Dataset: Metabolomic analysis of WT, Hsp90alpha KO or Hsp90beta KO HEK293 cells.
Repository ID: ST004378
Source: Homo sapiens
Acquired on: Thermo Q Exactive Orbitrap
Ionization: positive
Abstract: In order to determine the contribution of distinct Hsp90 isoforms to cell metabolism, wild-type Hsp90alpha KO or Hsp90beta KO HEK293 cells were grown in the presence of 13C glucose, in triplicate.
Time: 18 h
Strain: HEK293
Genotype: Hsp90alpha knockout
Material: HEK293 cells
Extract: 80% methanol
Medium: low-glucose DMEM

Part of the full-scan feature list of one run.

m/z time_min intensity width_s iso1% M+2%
241.154 5.89 8.4e4 19 - -
191.022 5.89 6.2e4 14 - -
291.056 5.89 6.2e4 17 - -
386.087 5.89 5.5e4 15 - -
285.082 5.89 4.8e4 13 - -
229.987 5.89 3.8e4 11 - -
212.043 5.89 3.8e4 94 - -
329.029 5.89 3.3e4 13 - -
229.154 5.91 1.6e5 15 13 -
146.117 5.91 1.2e5 20 - -
269.074 5.91 4.7e4 14 - -
79.029 5.93 2.1e5 222 - -
327.033 5.93 9.1e4 15 - -
127.123 5.93 4.7e4 17 - -
402.212 5.93 3.2e4 12 - -
223.107 6.02 3.7e4 17 - -
269.160 6.02 3.1e4 22 - -
200.176 6.04 1.3e5 16 11 -
137.046 6.06 3.4e5 18 9 -
159.028 6.06 8.4e4 14 - -
241.117 6.06 3.3e4 16 - -
139.098 6.11 2.0e5 20 7 -
225.033 6.11 4.2e4 13 - -
181.039 6.11 3.5e4 16 - -
203.062 6.13 8.4e4 12 - -
236.022 6.13 6.6e4 12 - -
225.083 6.13 5.9e4 18 - -
219.040 6.13 5.2e4 12 - -
260.066 6.13 4.0e4 12 - -
244.089 6.13 3.5e4 10 - -
220.044 6.13 3.4e4 13 - -
244.035 6.13 3.4e4 17 - -
257.992 6.13 3.2e4 16 - -
236.113 6.13 2.9e4 49 - -
200.034 6.15 2.6e5 17 8 -
241.060 6.15 1.9e5 17 - -
180.102 6.15 1.1e5 16 - -
184.057 6.15 9.9e4 18 - -
233.948 6.15 3.1e4 17 - -
241.011 6.17 4.5e4 16 - -
